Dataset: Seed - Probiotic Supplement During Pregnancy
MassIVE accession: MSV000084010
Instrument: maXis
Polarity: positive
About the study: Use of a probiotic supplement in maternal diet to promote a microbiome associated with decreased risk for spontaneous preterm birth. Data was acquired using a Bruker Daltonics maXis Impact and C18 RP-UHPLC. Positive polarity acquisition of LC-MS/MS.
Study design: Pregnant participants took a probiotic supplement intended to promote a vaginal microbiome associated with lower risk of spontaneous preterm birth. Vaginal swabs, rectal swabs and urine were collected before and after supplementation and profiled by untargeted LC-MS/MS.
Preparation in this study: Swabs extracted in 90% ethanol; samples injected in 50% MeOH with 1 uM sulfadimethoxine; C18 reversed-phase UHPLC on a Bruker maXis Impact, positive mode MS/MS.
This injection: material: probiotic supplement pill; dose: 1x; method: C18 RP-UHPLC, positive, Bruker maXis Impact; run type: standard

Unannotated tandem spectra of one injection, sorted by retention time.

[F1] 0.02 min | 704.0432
mz,intensity
685.9847,88
645.0112,167
644.0108,999
602.0209,167

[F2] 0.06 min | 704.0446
mz,intensity
685.9803,47
645.0099,137
644.0082,999
602.0237,90

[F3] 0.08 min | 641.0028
mz,intensity
637.9798,142
602.0192,999

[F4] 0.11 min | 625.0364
mz,intensity
623.0315,214
622.0289,999
540.0063,117
477.9900,46

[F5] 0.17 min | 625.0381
mz,intensity
623.0322,217
622.0290,999
540.0068,117
477.9913,49

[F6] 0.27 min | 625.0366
mz,intensity
623.0319,209
622.0286,999
540.0065,117
477.9908,46

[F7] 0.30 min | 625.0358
mz,intensity
623.0319,211
622.0291,999
540.0066,114
477.9904,45

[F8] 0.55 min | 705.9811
mz,intensity
705.9814,212
645.0165,116
644.0105,999
622.0220,42
602.0204,129

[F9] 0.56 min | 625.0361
mz,intensity
623.0316,222
622.0286,999
540.0062,118
477.9897,45

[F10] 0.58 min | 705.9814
mz,intensity
705.9803,270
645.0154,125
644.0088,999
602.0237,118

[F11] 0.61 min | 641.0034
mz,intensity
602.0243,999
582.0173,299

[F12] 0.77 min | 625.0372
mz,intensity
623.0319,210
622.0289,999
558.0178,45
540.0067,126
477.9904,49

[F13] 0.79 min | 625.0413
mz,intensity
623.0319,201
622.0292,999
540.0074,113
477.9907,43

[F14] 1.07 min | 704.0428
mz,intensity
645.0155,141
644.0075,999
602.0226,84

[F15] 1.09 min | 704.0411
mz,intensity
645.0163,162
644.0128,999
602.0172,149

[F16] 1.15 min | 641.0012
mz,intensity
602.0256,999

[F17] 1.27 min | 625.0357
mz,intensity
623.0319,210
622.0285,999
540.0062,127
477.9905,47

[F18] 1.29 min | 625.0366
mz,intensity
623.0317,220
622.0290,999
540.0061,125
477.9896,46

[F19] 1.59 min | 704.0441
mz,intensity
685.9764,44
645.0145,191
644.0094,999
602.0240,101

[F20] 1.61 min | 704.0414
mz,intensity
646.0123,47
645.0112,142
644.0117,999
602.0256,177

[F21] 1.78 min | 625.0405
mz,intensity
623.0319,205
622.0290,999
558.0186,42
540.0068,116
477.9901,43

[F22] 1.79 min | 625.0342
mz,intensity
623.0316,214
622.0292,999
558.0174,44
540.0067,133
477.9911,50

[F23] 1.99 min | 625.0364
mz,intensity
623.0320,222
622.0289,999
558.0167,44
540.0064,128
477.9906,49

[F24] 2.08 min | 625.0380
mz,intensity
623.0321,206
622.0291,999
558.0161,40
540.0071,137
477.9903,51

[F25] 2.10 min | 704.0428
mz,intensity
646.0248,86
645.0125,109
644.0103,999
602.0240,191
582.0270,43

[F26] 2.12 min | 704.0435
mz,intensity
645.0075,101
644.0084,999
602.0227,125

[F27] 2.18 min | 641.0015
mz,intensity
603.0223,197
602.0209,999
220.9351,236

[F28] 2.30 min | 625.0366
mz,intensity
623.0320,210
622.0290,999
540.0062,127
477.9901,49

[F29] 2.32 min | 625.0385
mz,intensity
623.0317,216
622.0289,999
540.0068,116
477.9890,45

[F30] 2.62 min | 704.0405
mz,intensity
645.0102,188
644.0121,999
602.0164,109
582.0181,42

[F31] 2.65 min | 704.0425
mz,intensity
645.0101,128
644.0085,999
602.0247,126

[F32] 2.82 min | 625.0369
mz,intensity
623.0318,217
622.0286,999
540.0063,112
477.9905,44

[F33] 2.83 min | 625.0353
mz,intensity
623.0316,215
622.0287,999
558.0173,45
540.0068,131
477.9908,51

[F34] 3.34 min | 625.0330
mz,intensity
623.0317,212
622.0292,999
540.0060,113
477.9915,44

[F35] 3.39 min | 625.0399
mz,intensity
623.0323,213
622.0291,999
540.0067,116
477.9892,43

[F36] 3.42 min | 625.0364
mz,intensity
623.0321,212
622.0288,999
540.0066,113
477.9903,42

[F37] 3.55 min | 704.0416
mz,intensity
702.3915,70
701.3907,213
645.0156,203
644.0089,999
602.0211,54

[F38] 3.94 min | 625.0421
mz,intensity
623.0316,217
622.0289,999
540.0067,123
477.9903,52

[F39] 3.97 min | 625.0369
mz,intensity
623.0318,209
622.0287,999
540.0058,125
477.9905,52

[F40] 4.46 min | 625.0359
mz,intensity
623.0323,210
622.0291,999
540.0068,121
477.9900,50

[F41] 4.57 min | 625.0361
mz,intensity
623.0318,215
622.0289,999
540.0071,115
477.9902,45

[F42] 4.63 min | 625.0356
mz,intensity
623.0313,209
622.0284,999
558.0168,40
540.0067,119
477.9896,45

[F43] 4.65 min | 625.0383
mz,intensity
623.0317,219
622.0289,999
540.0061,114

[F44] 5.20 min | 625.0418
mz,intensity
623.0317,206
622.0286,999
558.0175,41
540.0063,124
477.9899,42

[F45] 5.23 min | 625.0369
mz,intensity
623.0319,215
622.0289,999
540.0065,125
477.9903,52

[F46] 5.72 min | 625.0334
mz,intensity
623.0317,220
622.0292,999
558.0173,43
540.0064,117
477.9896,43

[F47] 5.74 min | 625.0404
mz,intensity
623.0321,212
622.0287,999
558.0178,44
540.0065,131
477.9897,54

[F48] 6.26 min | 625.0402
mz,intensity
623.0320,222
622.0292,999
558.0189,40
540.0072,117
477.9904,49

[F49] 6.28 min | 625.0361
mz,intensity
623.0322,210
622.0292,999
540.0076,127
477.9911,54

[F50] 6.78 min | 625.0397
mz,intensity
623.0320,218
622.0287,999
540.0065,132
477.9900,46

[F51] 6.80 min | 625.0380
mz,intensity
623.0316,220
622.0289,999
540.0067,117
477.9900,43

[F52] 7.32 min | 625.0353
mz,intensity
623.0314,220
622.0287,999
540.0066,124
477.9890,44

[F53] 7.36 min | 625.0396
mz,intensity
623.0316,212
622.0283,999
540.0063,113

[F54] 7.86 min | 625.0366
mz,intensity
623.0324,215
622.0289,999
540.0067,108
477.9903,42

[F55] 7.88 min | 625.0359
mz,intensity
623.0319,223
622.0289,999
540.0071,114
477.9899,44

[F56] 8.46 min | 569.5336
mz,intensity
569.5328,999
552.5318,95
552.4968,29
551.5199,143
318.2573,48
317.2525,106
313.2922,89
145.1043,34
117.0739,96
117.0373,53
113.0792,93
109.1055,36
99.0626,41

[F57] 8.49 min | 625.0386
mz,intensity
623.0325,201
622.0292,999
540.0071,118
477.9902,43

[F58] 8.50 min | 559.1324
mz,intensity
559.1298,999

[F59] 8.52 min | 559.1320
mz,intensity
559.1316,999
287.0141,32

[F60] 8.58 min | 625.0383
mz,intensity
623.0320,209
622.0287,999
540.0065,123
477.9893,44

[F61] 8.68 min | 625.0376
mz,intensity
623.0316,210
622.0290,999
540.0065,122
477.9909,50

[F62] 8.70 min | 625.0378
mz,intensity
623.0312,205
622.0289,999
558.0168,42
540.0074,117
477.9902,44

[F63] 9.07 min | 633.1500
mz,intensity
633.1502,999
371.1037,7
358.0694,9
357.0690,28
356.0728,19
355.0730,15
343.0136,10
300.0583,8
297.0906,7
287.0046,9
285.0084,9
226.0453,7
224.0632,15
223.0666,10

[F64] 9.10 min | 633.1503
mz,intensity
633.1494,999
373.1028,22
358.0656,33
299.0609,25
223.0672,20

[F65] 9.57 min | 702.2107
mz,intensity
429.0917,245
371.1042,323
359.0301,395
357.0674,166
356.0717,364
355.0704,999
341.0202,160
300.0614,156
299.0636,417
285.0121,373
281.0538,246
267.0020,155
225.0439,138
223.0650,400

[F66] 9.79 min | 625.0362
mz,intensity
623.0317,217
622.0289,999
558.0181,41
540.0066,119
477.9906,47

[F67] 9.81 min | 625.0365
mz,intensity
623.0325,213
622.0293,999
558.0175,41
540.0070,113
477.9908,47

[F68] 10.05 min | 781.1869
mz,intensity
781.1875,999
429.0900,14
373.1019,14
372.1040,18
361.0279,17
360.0321,16
359.0304,20
357.0683,48
356.0710,36
355.0691,39
301.0630,17
299.0645,30
285.0086,16
223.0661,22

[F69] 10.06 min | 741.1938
mz,intensity
415.0404,380
360.0307,236
359.0288,538
355.0700,277
341.0166,280
300.0630,289
299.0623,999
281.0529,588
239.0968,289
225.0450,225
221.0863,203
167.0558,199
149.0458,424
147.0657,210

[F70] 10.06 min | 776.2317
mz,intensity
430.0891,143
429.0883,280
372.1016,140
371.1014,380
359.0282,282
357.0679,211
356.0731,300
355.0715,999
341.0188,175
299.0634,406
297.0840,140
285.0109,161
281.0535,158
223.0647,302

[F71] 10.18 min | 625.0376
mz,intensity
623.0323,202
622.0289,999
558.0165,40
540.0065,123
477.9904,44

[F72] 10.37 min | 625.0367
mz,intensity
623.0325,206
622.0292,999
540.0068,109
477.9900,45

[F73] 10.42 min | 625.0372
mz,intensity
623.0320,221
622.0289,999
540.0070,124
477.9900,44

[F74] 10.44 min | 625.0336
mz,intensity
623.0320,209
622.0289,999
540.0072,124
477.9904,49

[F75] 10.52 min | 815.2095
mz,intensity
359.0298,194
357.0721,181
356.0693,300
355.0695,999
344.9769,132
341.0175,135
300.0637,130
299.0630,336
281.0524,219
267.0024,147
239.0954,257
225.0434,190
221.0852,180
149.0450,149

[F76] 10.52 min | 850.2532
mz,intensity
429.0886,330
371.1018,379
360.0272,118
359.0292,249
357.0685,288
356.0711,381
355.0704,999
341.0185,115
299.0642,231
297.0839,121
285.0115,122
281.0535,154
225.0422,121
223.0654,200

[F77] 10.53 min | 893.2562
mz,intensity
445.1178,110
430.0903,115
429.0891,258
371.1018,298
359.0290,246
357.0700,184
356.0718,344
355.0704,999
341.0204,102
299.0624,262
285.0122,112
281.0530,120
239.0958,104
223.0634,120

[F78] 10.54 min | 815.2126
mz,intensity
359.0305,256
357.0684,249
356.0700,320
355.0707,999
341.0202,182
300.0648,202
299.0628,574
285.0106,234
281.0504,303
239.0954,432
225.0442,137
221.0846,332
167.0554,156
149.0455,211

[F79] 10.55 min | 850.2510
mz,intensity
445.1215,114
430.0910,140
429.0904,262
372.1044,120
371.1012,354
359.0294,301
357.0692,233
356.0727,316
355.0712,999
341.0175,98
299.0641,355
285.0092,143
281.0530,155
223.0634,136

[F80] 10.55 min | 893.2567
mz,intensity
445.1255,102
430.0915,98
429.0891,302
371.1016,219
359.0299,294
357.0690,191
356.0717,288
355.0704,999
341.0190,118
299.0619,331
285.0115,165
281.0515,114
223.0635,172
149.0464,120

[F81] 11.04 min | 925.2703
mz,intensity
445.1200,189
430.0922,119
429.0893,362
372.1030,168
371.1023,579
360.0293,140
359.0305,323
357.0685,200
356.0722,348
355.0718,999
341.0191,176
299.0630,227
281.0528,149
223.0639,206

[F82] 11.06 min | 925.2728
mz,intensity
431.0923,109
429.0910,310
373.0986,123
372.1022,182
371.1027,462
359.0307,337
357.0690,198
356.0742,296
355.0714,999
341.0172,205
299.0625,312
285.0096,183
281.0499,121
223.0641,184

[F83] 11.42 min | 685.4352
mz,intensity
685.4362,999
685.3527,19
685.2211,14

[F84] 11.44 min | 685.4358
mz,intensity
685.4360,999
